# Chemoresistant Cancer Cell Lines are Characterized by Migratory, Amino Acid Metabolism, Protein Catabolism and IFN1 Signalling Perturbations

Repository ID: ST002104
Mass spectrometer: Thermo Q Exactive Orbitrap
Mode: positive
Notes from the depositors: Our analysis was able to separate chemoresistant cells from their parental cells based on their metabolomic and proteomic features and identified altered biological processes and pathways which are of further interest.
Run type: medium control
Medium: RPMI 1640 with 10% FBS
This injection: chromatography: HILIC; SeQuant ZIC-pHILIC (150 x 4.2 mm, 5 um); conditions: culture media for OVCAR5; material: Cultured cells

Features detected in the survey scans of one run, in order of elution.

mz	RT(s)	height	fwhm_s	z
836.6118	196	2.0e6	27	-
468.3898	196	1.3e6	19	-
303.2893	196	1.2e6	13	-
758.5667	197	2.4e6	29	-
732.5513	197	2.1e6	13	1
782.5670	197	1.9e6	27	-
809.5860	197	1.6e6	26	-
355.3439	197	1.2e6	15	-
362.2689	197	9.9e5	16	-
842.5867	197	9.5e5	11	-
378.3482	198	2.8e6	23	-
356.3716	198	2.2e6	23	-
267.2683	198	1.9e6	19	-
1086.6302	198	1.8e6	13	-
734.6486	198	1.7e6	17	-
393.1897	198	1.6e6	5	-
556.4417	198	1.5e6	9	-
281.2476	198	1.4e6	24	-
785.5856	198	1.3e6	17	-
98.3206	199	2.7e6	32	-
393.2167	199	1.7e6	5	-
1085.6327	199	1.6e6	13	-
209.1538	199	1.6e6	18	-
85.5042	199	1.5e6	7	-
397.2718	199	1.3e6	15	-
424.3586	199	1.1e6	26	-
440.1798	199	1.1e6	6	-
747.5847	199	1.0e6	5	-
85.3908	199	9.5e5	13	-
392.2603	199	8.2e5	11	-
787.6014	200	2.4e6	32	-
811.6008	200	2.4e6	29	-
455.3340	200	1.9e6	32	-
834.5980	200	1.8e6	27	-
361.3226	200	1.5e6	11	-
327.2320	200	1.4e6	15	-
759.5697	200	1.3e6	18	-
339.2894	200	1.1e6	14	-
339.3665	200	1.0e6	12	-
450.3476	200	1.0e6	11	-
720.5600	200	7.8e5	8	-
771.5454	201	1.9e6	19	-
297.2422	201	1.8e6	19	-
339.2086	201	1.3e6	24	-
358.3037	201	1.1e6	7	-
198.1856	201	1.1e6	7	-
380.2800	202	3.2e6	14	-
352.3210	202	2.8e6	27	-
702.5606	202	2.0e6	25	-
668.6186	202	1.6e6	36	-
783.5698	202	1.4e6	14	-
837.6151	202	1.4e6	16	-
790.6249	202	1.2e6	14	-
279.2319	202	1.2e6	21	-
1145.7925	202	1.1e6	14	-
312.3264	202	8.5e5	14	-
85.3930	202	3.3e6	13	-
271.2269	202	2.2e6	14	-
319.2266	202	1.8e6	11	-
361.2361	202	1.5e6	25	-
321.3156	202	1.2e6	31	-
835.6013	202	1.1e6	17	-
239.2369	202	9.1e5	5	-
330.2641	203	1.9e6	18	-
352.2922	203	1.7e6	17	-
811.6679	203	1.6e6	19	-
452.3860	203	1.4e6	25	-
409.1794	203	1.1e6	10	-
359.1641	204	2.5e6	16	-
438.1815	204	2.1e6	20	-
752.5126	204	2.0e6	23	-
406.3439	204	1.8e6	8	-
393.3546	204	1.8e6	13	-
295.2268	204	1.8e6	17	-
97.5696	204	1.6e6	15	-
774.5979	204	1.3e6	13	-
144.9993	204	9.7e5	8	-
405.3199	205	2.2e6	22	-
675.5425	205	1.8e6	29	-
396.2943	205	1.7e6	26	-
689.5583	205	1.6e6	19	-
301.2163	205	1.5e6	14	-
1143.7903	206	3.1e6	18	1
427.3031	206	2.6e6	37	-
167.1431	206	1.6e6	19	-
327.2527	206	9.2e5	19	-
303.2319	207	1.8e6	17	-
385.2948	207	1.5e6	12	-
437.2656	207	1.2e6	7	-
488.3582	207	1.1e6	14	-
96.8267	207	1.1e6	14	-
383.2180	207	1.0e6	10	-
370.3280	207	9.0e5	29	-
92.0583	207	9.0e5	30	-
789.6178	208	3.0e6	49	-
812.6124	208	2.9e6	26	-
729.5888	208	2.0e6	20	-
376.2391	208	1.1e6	14	-
95.0857	208	8.3e5	14	-
370.2591	209	2.3e6	22	-
454.2936	209	2.3e6	23	-
342.3082	209	2.0e6	27	-
291.1937	209	2.0e6	35	-
393.2168	209	1.5e6	17	-
311.1852	209	1.2e6	10	-
375.3308	209	9.0e5	5	-
387.2578	210	2.8e6	16	-
762.5912	210	2.5e6	35	-
392.3367	210	2.5e6	32	-
85.5043	210	1.7e6	7	-
814.6879	210	1.3e6	5	-
269.2111	210	1.3e6	23	-
657.5442	210	1.1e6	5	-
329.2681	210	1.1e6	9	-
404.3054	210	9.4e5	8	-
731.6045	211	2.6e6	23	1
579.5347	211	1.4e6	29	-
149.1326	211	1.4e6	18	-
314.2769	211	1.4e6	22	-
144.9642	211	1.2e6	11	-
754.4131	211	1.1e6	7	-
280.1627	211	1.1e6	42	-
404.2995	211	9.6e5	13	-
317.2115	211	9.3e5	10	-
185.1536	211	8.3e5	9	-
393.2022	211	2.2e6	10	-
144.9940	211	1.9e6	25	-
425.2661	211	1.5e6	14	-
428.2773	211	1.5e6	17	-
369.2633	211	1.1e6	24	-
288.1800	211	1.0e6	5	-
97.0651	211	7.0e5	9	-
476.2773	212	1.5e6	15	-
291.2170	212	1.5e6	16	-
303.2900	212	1.2e6	8	-
264.2533	213	2.1e6	20	-
345.1849	213	1.7e6	35	-
308.2432	213	1.7e6	13	-
191.0857	213	1.7e6	27	-
813.6159	213	1.2e6	42	-
335.2216	213	1.2e6	16	-
347.2783	213	1.2e6	9	-
714.5403	213	1.1e6	8	-
412.7820	213	9.0e5	9	-
351.2535	213	7.7e5	7	-
393.2430	214	2.8e6	35	-
730.5933	214	1.1e6	15	-
369.0791	214	1.0e6	7	-
618.3123	214	9.5e5	9	-
470.0801	214	8.8e5	11	-
306.3006	214	8.0e5	9	-
362.2902	215	2.1e6	28	-
550.3870	215	2.1e6	33	-
453.8445	215	1.2e6	7	-
428.3054	215	1.1e6	8	-
691.5287	215	1.0e6	8	-
396.2733	215	9.3e5	5	-
276.2174	215	7.8e5	8	-
429.0541	216	2.6e6	13	-
630.5108	216	1.5e6	18	-
742.3840	216	1.1e6	13	-
801.5520	216	9.2e5	8	-
431.0521	217	2.2e6	14	-
315.1745	217	2.0e6	42	-
642.6021	217	1.9e6	33	-
284.2219	217	1.4e6	24	-
144.9593	217	1.4e6	30	-
94.9673	217	1.3e6	12	-
91.7821	217	1.2e6	10	-
536.3711	217	1.2e6	24	-
508.3766	218	2.4e6	26	-
785.6520	218	1.3e6	39	-
616.5778	219	1.3e6	36	-
371.2794	219	9.8e5	11	-
311.3141	219	9.7e5	16	-
225.1486	220	1.4e6	18	-
372.2744	220	1.3e6	20	-
320.3161	220	1.3e6	36	-
337.1547	220	1.0e6	9	-
734.6475	220	9.0e5	6	-
286.2377	220	3.1e6	31	-
447.3102	220	2.8e6	19	-
393.1869	220	1.2e6	18	-
548.3714	220	1.1e6	11	-
348.2773	220	1.0e6	24	-
747.5920	220	9.4e5	9	-
660.5775	220	7.7e5	7	-
517.3309	221	2.8e6	16	-
397.2713	221	1.3e6	8	-
239.2369	221	1.2e6	12	-
217.1802	221	1.2e6	8	-
324.8257	221	1.1e6	38	-
720.5621	221	1.1e6	7	-
350.3170	221	9.4e5	10	-
383.3034	221	9.3e5	13	-
530.4785	221	9.0e5	9	-
247.2267	222	2.1e6	23	-
570.3551	222	2.0e6	27	-
813.6831	222	2.0e6	59	1
544.3403	222	1.9e6	26	-
331.2492	222	1.6e6	13	-
1047.7306	222	1.3e6	15	-
258.2064	222	8.9e5	14	-
546.3554	223	2.9e6	14	-
508.3405	223	1.6e6	22	-
361.3225	223	8.0e5	6	-
376.2394	224	5.6e5	5	-
403.3052	225	2.7e6	12	1
239.1279	225	1.8e6	14	-
774.5988	225	1.3e6	30	-
991.6695	225	1.2e6	20	-
618.3129	225	8.8e5	10	-
682.5744	225	8.8e5	7	-
420.3328	226	2.2e6	10	-
506.3621	226	1.1e6	24	-
109.1013	226	8.5e5	11	-
257.1496	226	8.4e5	17	-
145.1223	226	7.9e5	9	-
144.9936	227	2.1e6	8	-
453.8452	227	1.3e6	17	-
521.3413	227	1.1e6	22	-
522.3964	227	1.1e6	7	-
133.0860	227	9.0e5	11	-
90.6123	227	8.5e5	12	-
163.0754	227	7.5e5	11	-
132.1020	227	6.4e5	10	-
482.3601	228	2.5e6	20	-
229.1993	228	2.0e6	11	-
335.0519	228	1.4e6	8	-
691.5284	228	9.9e5	8	-
608.3863	228	9.8e5	11	-
510.3902	228	9.8e5	26	-
935.6409	228	9.4e5	8	-
141.1135	228	7.9e5	15	-
494.3253	229	3.1e6	19	-
151.0966	229	2.3e6	11	-
145.0025	229	1.6e6	34	-
217.1071	229	1.4e6	12	-
398.1141	229	1.3e6	8	-
505.2119	229	8.9e5	5	-
145.0279	229	8.1e5	45	-
311.3138	229	7.6e5	9	-
482.3244	230	2.5e6	24	-
189.0694	230	1.7e6	8	-
214.1802	230	1.4e6	14	-
234.1336	230	8.4e5	11	-
251.1850	230	2.2e6	8	-
186.1126	230	2.0e6	13	-
144.9703	230	1.7e6	15	-
675.5443	230	1.0e6	10	-
374.0646	230	9.4e5	7	-
184.0740	230	8.4e5	19	-
416.7789	230	7.6e5	9	-
520.3378	231	2.7e6	30	-
149.0597	231	1.5e6	7	-
359.0842	231	1.4e6	12	-
732.6104	231	1.0e6	31	-
616.5779	231	9.4e5	14	-
356.2805	231	7.3e5	44	-
338.1052	232	3.1e6	11	-
715.3961	232	3.0e6	13	-
91.0514	232	2.4e6	12	-
468.3087	232	1.8e6	13	-
687.3638	232	1.3e6	12	-
679.5696	232	1.1e6	31	-
92.0581	232	1.0e6	24	-
734.6504	232	8.0e5	14	-
144.9668	233	1.1e6	10	-
123.9644	233	1.1e6	19	-
1020.6995	233	1.1e6	14	-
211.0966	233	1.1e6	7	-
643.6070	233	9.8e5	18	-
144.9727	233	9.7e5	5	-
322.8277	233	9.6e5	39	-
428.3060	233	7.1e5	17	-
371.3275	234	1.1e6	14	-
564.3587	234	9.6e5	18	-
247.2268	234	7.5e5	18	-
404.3746	234	7.2e5	7	-
337.1542	234	5.5e5	19	-
495.3286	235	1.1e6	26	-
235.9257	235	7.2e5	17	-
790.6229	235	6.5e5	5	-
383.3032	236	7.5e5	23	-
476.3062	237	2.4e6	14	-
144.9938	237	1.7e6	5	-
450.3218	237	1.4e6	21	-
455.3508	237	1.3e6	13	-
467.3488	237	1.1e6	18	-
702.5598	237	7.0e5	20	-
339.2892	237	5.0e5	5	-
410.3264	238	1.9e6	10	-
530.4785	238	7.7e5	13	-
720.5613	239	1.0e6	11	-
502.3162	239	9.7e5	14	-
813.6162	239	7.6e5	14	-
334.3107	239	6.6e5	15	-
172.0968	239	3.2e6	13	-
455.3358	239	1.6e6	10	-
310.1297	239	1.6e6	7	-
454.2959	239	6.2e5	10	-
588.5437	239	5.8e5	5	-
1144.7920	240	9.6e5	18	-
324.8657	240	7.5e5	17	-
413.3074	240	7.3e5	12	-
216.1958	240	6.6e5	12	-
939.5053	240	6.3e5	14	-
552.5073	240	5.4e5	9	-
305.1047	241	7.5e5	21	-
288.2895	241	6.6e5	18	-
599.4024	241	5.8e5	12	-
719.5606	242	2.2e6	26	-
290.2690	242	7.7e5	25	-
430.3340	242	7.6e5	5	-
418.3523	242	7.4e5	10	-
369.2407	242	5.8e5	12	-
691.5289	243	1.2e6	22	-
729.5898	243	1.0e6	24	-
376.2329	243	6.8e5	6	-
374.2993	243	6.2e5	12	-
338.2173	243	4.8e5	9	-
420.3099	244	6.5e5	14	-
558.4083	244	5.2e5	5	-
85.5040	244	4.7e5	6	-
701.4948	245	9.3e5	4	-
651.5399	245	8.8e5	6	-
172.1166	245	5.8e5	12	-
85.3928	246	9.6e5	13	-
433.2844	246	8.6e5	9	-
144.9664	247	1.2e6	10	-
711.3807	247	8.6e5	28	-
414.2856	247	7.2e5	7	-
343.2952	248	2.0e6	19	-
717.6111	248	7.2e5	21	-
213.0987	248	6.5e5	16	-
379.2381	248	6.0e5	16	-
397.2708	249	1.3e6	16	-
144.9975	249	7.5e5	10	-
238.9146	249	7.4e5	25	-
191.0857	249	6.1e5	8	-
130.9665	249	8.8e5	33	-
698.5408	249	8.2e5	14	-
225.1488	249	6.2e5	7	-
416.7792	250	9.2e5	22	-
588.5451	251	1.2e6	5	-
389.2572	251	5.5e5	11	-
112.0869	251	5.0e5	5	-
264.2536	252	7.4e5	17	-
675.5431	252	6.3e5	11	-
233.9275	252	5.1e5	5	-
144.9926	253	2.0e6	13	-
144.9623	253	1.5e6	9	-
659.5465	253	9.2e5	14	-
322.8672	253	6.2e5	6	-
508.7067	254	8.1e5	17	-
732.5512	254	6.7e5	6	-
344.2982	254	5.5e5	7	-
359.0841	255	9.4e5	13	-
315.1743	255	8.4e5	16	-
103.9589	255	5.2e5	10	-
747.5922	256	1.5e6	24	-
595.6404	256	1.3e6	11	-
374.7492	256	8.2e5	13	-
754.4104	256	8.0e5	21	-
282.2792	256	6.4e5	24	-
251.1855	257	8.0e5	12	-
533.3261	257	7.1e5	7	-
209.1539	257	6.4e5	14	-
651.5390	257	5.8e5	16	-
372.2494	258	3.0e6	4	-
475.3249	258	2.3e6	5	-
467.2346	258	1.8e6	5	-
686.2308	258	1.5e6	12	-
239.1388	258	1.3e6	6	-
691.1854	258	1.3e6	12	-
469.2318	258	9.1e5	5	-
189.0693	258	8.0e5	8	-
260.1855	258	5.2e5	11	-
355.2229	259	2.5e6	6	-
202.0864	259	2.4e6	4	-
413.3096	259	2.4e6	4	-
219.1592	259	2.2e6	5	-
466.2013	259	2.2e6	5	-
230.1751	259	2.1e6	5	-
256.1755	259	2.0e6	4	-
374.1716	259	1.9e6	5	-
271.1655	259	1.8e6	5	-
240.1230	259	1.6e6	4	-
183.1381	259	1.6e6	6	-
239.1491	259	1.5e6	8	-
323.1062	259	1.4e6	5	-
258.1701	259	1.2e6	5	-
241.1415	259	1.2e6	8	-
335.0647	259	1.1e6	10	-
279.1343	259	1.1e6	7	-
235.1177	259	9.9e5	5	-
201.1485	259	9.7e5	6	-
243.1976	259	9.3e5	5	-
216.1597	259	8.8e5	5	-
212.1647	259	8.7e5	6	-
